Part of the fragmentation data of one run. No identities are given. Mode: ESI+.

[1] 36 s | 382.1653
84.9602 [99]
138.0228 [75]
156.0334 [91]
174.0439 [54]
184.0282 [970]
185.0314 [69]
202.0388 [999]
203.0423 [78]
220.0502 [331]
283.0963 [202]
301.1089 [42]

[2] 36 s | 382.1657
84.9604 [105]
138.0231 [64]
156.0336 [113]
174.0443 [88]
184.0285 [999]
185.0314 [58]
202.0387 [929]
203.0423 [67]
220.0502 [244]
283.0963 [183]
301.1066 [43]

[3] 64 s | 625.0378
477.9905 [35]
540.0059 [101]
558.0175 [32]
622.0284 [999]
623.0325 [173]

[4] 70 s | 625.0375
477.9892 [43]
540.0071 [122]
558.0186 [36]
622.0285 [999]
623.0316 [173]

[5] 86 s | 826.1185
188.0709 [325]
189.0775 [49]
205.0971 [125]
622.0284 [999]
623.0322 [174]

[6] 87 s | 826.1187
188.0705 [292]
189.0763 [69]
205.0990 [114]
622.0298 [999]
623.0349 [103]

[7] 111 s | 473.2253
116.0701 [114]
141.1012 [41]
195.0760 [508]
196.0766 [80]
213.0882 [77]
223.0723 [999]
224.0721 [55]
241.0870 [51]
294.1417 [71]
322.1402 [50]

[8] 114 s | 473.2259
116.0711 [118]
161.0775 [34]
167.0789 [30]
195.0783 [503]
196.0815 [101]
213.0898 [57]
223.0713 [999]
224.0753 [140]
294.1422 [124]
322.1432 [83]

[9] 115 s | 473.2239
116.0712 [176]
173.0921 [31]
195.0766 [624]
196.0757 [112]
213.0869 [59]
223.0703 [999]
224.0750 [154]
294.1452 [159]
322.1393 [88]
323.1399 [34]

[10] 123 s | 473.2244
116.0700 [105]
195.0773 [529]
196.0802 [104]
213.0852 [45]
223.0719 [999]
224.0738 [104]
232.1460 [35]
241.0808 [32]
294.1454 [100]
322.1395 [71]

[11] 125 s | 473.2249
70.0658 [45]
116.0705 [163]
161.0724 [44]
167.0821 [37]
195.0764 [670]
196.0786 [95]
213.0899 [30]
223.0714 [999]
224.0744 [126]
294.1417 [157]
322.1400 [60]
323.1446 [42]
345.1277 [45]

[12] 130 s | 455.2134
116.0700 [100]
120.0456 [48]
122.0597 [52]
132.0627 [54]
161.0727 [49]
195.0764 [956]
223.0713 [999]
224.0731 [80]
232.1428 [77]
322.1400 [91]

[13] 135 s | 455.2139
116.0715 [126]
195.0770 [787]
196.0788 [102]
223.0718 [999]
224.0758 [123]
232.1416 [34]
276.1350 [38]
294.1465 [54]
295.1548 [35]
322.1389 [51]

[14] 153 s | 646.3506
105.0659 [36]
144.0678 [36]
158.0927 [52]
161.0919 [49]
175.1187 [88]
213.0878 [40]
216.1005 [112]
230.1180 [47]
271.1743 [53]
341.1469 [51]
359.1573 [62]
628.3374 [34]
629.3643 [34]
644.0084 [99]
646.3498 [999]

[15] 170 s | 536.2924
86.0958 [87]
110.0706 [127]
129.1016 [55]
130.0857 [48]
136.0759 [51]
141.1008 [117]
147.1136 [57]
155.0866 [43]
155.1169 [132]
173.0916 [45]
183.1127 [154]
200.1392 [999]
201.1425 [84]
212.1003 [63]
218.1494 [61]
228.1346 [257]
229.1323 [46]
273.1335 [56]
274.1420 [47]
299.1337 [51]
301.1333 [61]
302.1290 [43]
310.1776 [47]
327.2039 [71]
346.2085 [63]
373.2003 [56]
500.2469 [58]
534.2845 [47]

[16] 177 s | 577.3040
129.0649 [547]
129.1028 [832]
155.0803 [909]
173.0930 [538]
183.1493 [511]
187.1429 [452]
189.0862 [836]
199.1103 [457]
201.1230 [750]
209.0914 [452]
213.1221 [737]
226.1187 [542]
230.1122 [638]
230.1501 [534]
242.1114 [710]
279.1330 [493]
294.1475 [484]
299.1323 [520]
338.1736 [570]
341.1856 [601]
377.7059 [547]
437.1974 [768]
470.2269 [534]
481.2228 [841]
482.2339 [651]
534.2581 [999]
534.3129 [479]
575.2442 [601]

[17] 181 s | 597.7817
101.0707 [34]
110.0707 [46]
116.0706 [35]
127.0876 [42]
155.0823 [47]
173.0919 [37]
187.1079 [122]
187.1452 [46]
244.1307 [40]
309.1682 [999]
310.1714 [148]
311.1704 [31]
339.1621 [34]
352.1975 [55]

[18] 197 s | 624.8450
477.9890 [49]
540.0067 [116]
558.0172 [37]
622.0285 [999]
623.0307 [168]

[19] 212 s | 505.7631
86.0977 [52]
120.0807 [554]
121.0847 [50]
130.0863 [30]
147.1127 [38]
197.1276 [43]
199.1095 [62]
215.1391 [36]
227.1034 [50]
255.0652 [999]
256.0681 [160]
258.1444 [39]
267.1495 [77]
276.1551 [36]
277.1202 [44]
373.2086 [103]
474.2537 [30]

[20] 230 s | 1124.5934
211.1423 [75]
214.1192 [60]
215.1385 [614]
216.1438 [87]
388.1505 [68]
425.2744 [456]
426.2774 [93]
487.2159 [68]
524.3394 [77]
567.2059 [67]
584.2275 [71]
601.2604 [120]
638.3803 [70]
655.3018 [58]
665.2856 [56]
666.2721 [130]
672.3311 [112]
682.3115 [84]
683.3025 [519]
684.3007 [121]
700.3263 [999]
701.3323 [345]
702.3382 [60]
797.3708 [62]
910.4628 [312]
911.4632 [145]
912.4680 [56]
1124.5905 [612]

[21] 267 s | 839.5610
199.1817 [116]
215.1418 [319]
227.1757 [121]
286.1750 [324]
298.2100 [95]
310.2136 [158]
328.2255 [273]
371.2637 [186]
381.2492 [177]
382.2559 [124]
399.2615 [646]
400.2702 [190]
423.3019 [178]
441.3148 [210]
466.3384 [62]
467.3228 [114]
484.3454 [129]
485.3531 [65]
494.3319 [305]
512.3461 [999]
513.3473 [300]
514.3537 [94]
580.4001 [75]
597.4330 [148]
607.4152 [136]
625.4294 [492]
626.4279 [164]
627.4287 [64]

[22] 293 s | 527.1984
95.0838 [41]
145.0999 [43]
147.1215 [51]
156.0763 [40]
159.1164 [46]
215.1779 [47]
223.1519 [38]
339.2705 [43]
355.2610 [75]
393.2116 [574]
394.2155 [213]
395.2082 [68]
411.1696 [52]
411.2199 [999]
412.2223 [259]
414.3014 [85]
415.2944 [40]
429.2310 [575]
430.2339 [225]
431.2353 [57]
447.2441 [370]
448.2473 [65]
465.2557 [153]
466.2521 [45]
491.1817 [153]
492.1924 [66]
509.1838 [255]
527.1989 [719]

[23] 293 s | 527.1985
133.1024 [106]
151.1096 [51]
177.0934 [50]
179.0713 [55]
213.1645 [54]
223.1003 [50]
243.0803 [66]
355.2647 [71]
393.2086 [842]
394.2232 [138]
395.2251 [55]
411.2227 [999]
412.2255 [295]
413.2257 [78]
413.2763 [57]
414.2948 [51]
429.2309 [641]
430.2324 [121]
447.2439 [308]
448.2475 [67]
465.2578 [77]
489.3159 [49]
491.1726 [122]
509.1902 [205]
511.1879 [61]
524.3350 [111]
525.3490 [111]
527.1976 [748]

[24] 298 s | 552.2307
147.1164 [101]
159.1184 [77]
393.2130 [213]
395.2260 [999]
396.2300 [256]
411.2201 [316]
412.2239 [120]
413.2368 [958]
414.2428 [237]
415.2457 [71]
429.2302 [195]
431.2485 [362]
432.2477 [56]
454.2973 [232]
455.3029 [92]
491.1823 [112]
492.1858 [68]
493.1908 [921]
494.1978 [346]
495.1937 [78]
509.1884 [138]
510.1922 [70]
511.2026 [493]
512.2048 [167]
513.2001 [67]
527.1887 [72]
549.3351 [140]
550.3633 [54]

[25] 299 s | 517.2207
84.0829 [57]
130.0872 [56]
142.9389 [999]
147.1150 [97]
160.9514 [36]
161.1297 [40]
162.1121 [142]
199.1505 [36]
215.1839 [32]
241.1274 [50]
293.1727 [32]
301.1533 [41]
321.2559 [52]
339.2658 [48]
351.1857 [40]
396.2495 [32]
397.2705 [126]
398.2760 [56]
422.3383 [35]
457.1989 [38]
463.2846 [46]
485.3744 [439]
486.3743 [55]
501.3404 [38]
503.3818 [182]
515.2178 [43]

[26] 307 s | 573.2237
164.9210 [89]
166.0883 [234]
283.0616 [135]
284.0618 [41]
448.1392 [999]
449.1446 [270]
450.1502 [163]
456.3476 [61]

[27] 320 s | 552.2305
107.0845 [53]
161.1344 [47]
163.1461 [51]
175.1503 [41]
201.1663 [67]
215.1800 [58]
349.0616 [54]
357.2800 [100]
395.2264 [835]
396.2311 [245]
397.2312 [40]
413.2367 [984]
414.2400 [269]
415.2392 [47]
431.2488 [391]
432.2488 [109]
449.2628 [54]
493.1934 [977]
494.1957 [305]
495.1937 [101]
511.2038 [999]
512.2065 [307]
513.2059 [91]
514.2060 [40]
529.2142 [663]
530.2157 [187]
531.2131 [56]
547.2225 [126]

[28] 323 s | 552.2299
107.0853 [38]
121.1000 [46]
215.1787 [47]
302.1455 [33]
319.1571 [44]
357.2814 [98]
395.2258 [735]
396.2299 [207]
397.2398 [39]
397.2701 [36]
413.2375 [999]
414.2428 [264]
415.2432 [47]
431.2470 [408]
432.2537 [113]
433.2543 [36]
449.2553 [119]
493.1930 [881]
494.1950 [226]
495.1917 [81]
511.2040 [967]
512.2079 [239]
513.2025 [80]
529.2123 [720]
530.2212 [186]
531.2123 [92]
547.2249 [260]
548.2290 [63]

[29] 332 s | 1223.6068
347.1307 [39]
365.1367 [63]
506.2005 [32]
508.2072 [95]
615.3154 [114]
616.3166 [39]
631.2816 [999]
632.2862 [398]
633.2900 [95]
637.2944 [92]
1223.6053 [357]

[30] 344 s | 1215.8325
805.5302 [36]
823.5388 [999]
824.5424 [505]
825.5449 [146]
826.5466 [31]

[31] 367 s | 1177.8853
339.2691 [78]
357.2799 [999]
358.2829 [343]
359.2861 [43]
375.2899 [237]
376.2935 [65]
767.5822 [39]
785.5930 [198]
786.5963 [112]

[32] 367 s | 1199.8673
415.2828 [999]
416.2862 [263]
417.2895 [41]
433.2935 [121]
434.2970 [32]
807.5747 [181]
808.5786 [98]

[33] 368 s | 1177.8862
339.2690 [118]
357.2798 [999]
358.2830 [483]
359.2860 [62]
375.2899 [305]
376.2935 [82]
393.3005 [33]
767.5825 [47]
785.5931 [224]
786.5963 [124]
787.6003 [34]

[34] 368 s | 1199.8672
413.2676 [95]
415.2831 [999]
416.2865 [258]
417.2898 [41]
433.2935 [117]
434.2972 [31]
807.5754 [174]
808.5787 [95]

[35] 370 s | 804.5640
357.2796 [116]
413.2669 [999]
414.2706 [254]
415.2824 [393]
416.2859 [69]
433.2933 [43]

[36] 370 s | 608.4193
135.1159 [48]
161.1320 [55]
261.1837 [58]
337.2545 [116]
339.2700 [69]
355.2632 [221]
357.2792 [999]
358.2810 [230]
373.2756 [47]
401.2531 [183]
401.7566 [84]
402.2568 [97]
402.7640 [75]
410.2565 [446]
410.7604 [213]
411.2621 [156]
411.7660 [52]
413.2420 [55]
429.2316 [612]
430.2360 [115]
431.2454 [184]
432.2504 [62]
447.2430 [674]
448.2466 [161]
449.2566 [208]
450.2632 [61]
465.2536 [160]
467.2705 [82]

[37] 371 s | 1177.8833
339.2699 [91]
357.2802 [999]
358.2827 [298]
359.2887 [33]
373.2758 [64]
375.2904 [128]
376.2910 [42]
785.5947 [99]
786.5994 [62]

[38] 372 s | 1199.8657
413.2670 [486]
414.2707 [120]
415.2828 [999]
416.2860 [269]
417.2863 [49]
433.2912 [175]
434.2979 [53]
807.5709 [184]
808.5709 [67]
809.5764 [47]

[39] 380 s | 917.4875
181.0746 [271]
917.4966 [999]

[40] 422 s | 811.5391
399.3208 [136]
400.3300 [54]
811.5361 [999]

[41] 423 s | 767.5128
348.9673 [19]
767.5142 [999]

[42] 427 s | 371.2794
283.2624 [105]
298.4842 [46]
371.2772 [999]

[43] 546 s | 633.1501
80.9490 [47]
123.0404 [46]
223.0633 [44]
225.0617 [44]
281.0463 [31]
286.0117 [51]
301.0578 [31]
355.0670 [58]
356.0701 [44]
357.0731 [58]
358.0710 [37]
373.0962 [37]
631.4916 [34]
633.1478 [999]

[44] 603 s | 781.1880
64.9766 [22]
123.0404 [23]
149.0476 [31]
223.0624 [27]
223.0907 [22]
299.0651 [39]
300.0578 [42]
301.0630 [29]
341.0172 [47]
343.0116 [35]
355.0739 [49]
356.0730 [36]
357.0656 [67]
358.0682 [28]
359.0274 [54]
371.1042 [27]
373.1078 [22]
781.1880 [999]

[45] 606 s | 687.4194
123.0439 [94]
193.0881 [70]
206.8930 [46]
209.0836 [63]
237.1096 [57]
293.1423 [68]
357.1498 [53]
684.3441 [54]
685.3757 [110]
685.4352 [250]
687.4147 [999]

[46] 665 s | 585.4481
107.9663 [47]
123.0419 [115]
137.0562 [74]
158.9642 [60]
179.0770 [43]
181.0826 [53]
197.0763 [72]
209.0780 [139]
211.0931 [72]
221.1139 [98]
223.0943 [45]
237.1102 [46]
253.1040 [45]
267.1179 [65]
323.1406 [46]
325.1669 [50]
357.1519 [51]
523.3339 [47]
529.3852 [67]
582.2764 [52]
582.3668 [132]
583.2814 [61]
585.4514 [999]

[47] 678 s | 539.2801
80.9481 [76]
90.9781 [79]
123.0419 [239]
137.0580 [168]
158.9673 [113]
175.9583 [57]
195.0995 [62]
209.0797 [71]
221.1086 [55]
235.1297 [65]
249.1089 [56]
251.0819 [77]
251.1223 [60]
277.1410 [61]
282.2876 [75]
283.1117 [95]
293.1407 [83]
293.1687 [62]
295.1514 [122]
309.1687 [113]
409.2143 [72]
537.2601 [270]
537.3393 [999]

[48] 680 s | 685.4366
685.4360 [999]

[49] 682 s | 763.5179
101.0716 [999]
102.0758 [112]
158.9654 [46]
216.9218 [80]
226.9496 [101]
267.1195 [30]
493.2243 [32]
663.4563 [48]

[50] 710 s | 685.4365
90.9763 [65]
107.9669 [39]
123.0414 [70]
158.9657 [101]
175.0329 [43]
205.1209 [30]
209.0821 [42]
216.9220 [84]
217.0819 [30]
226.9523 [99]
251.1242 [33]
267.1226 [44]
343.2221 [30]
345.2484 [31]
683.3978 [44]
683.4250 [47]
683.6272 [49]
685.4357 [999]

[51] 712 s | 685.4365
123.0426 [42]
132.9866 [35]
158.9632 [94]
175.0329 [49]
216.9230 [125]
218.9215 [29]
226.9502 [88]
249.1100 [39]
279.1213 [38]
311.1540 [30]
343.2219 [31]
683.4291 [45]
683.6424 [35]
685.4357 [999]

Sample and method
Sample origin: Acinonyx jubatus
Mass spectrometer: maXis
Study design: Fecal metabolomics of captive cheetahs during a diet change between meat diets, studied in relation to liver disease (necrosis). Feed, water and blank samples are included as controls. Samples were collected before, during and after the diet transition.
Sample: method: C18 positive ESI maXis; health: healthy; material: feces; treatment: original diet (Special Beef)
Data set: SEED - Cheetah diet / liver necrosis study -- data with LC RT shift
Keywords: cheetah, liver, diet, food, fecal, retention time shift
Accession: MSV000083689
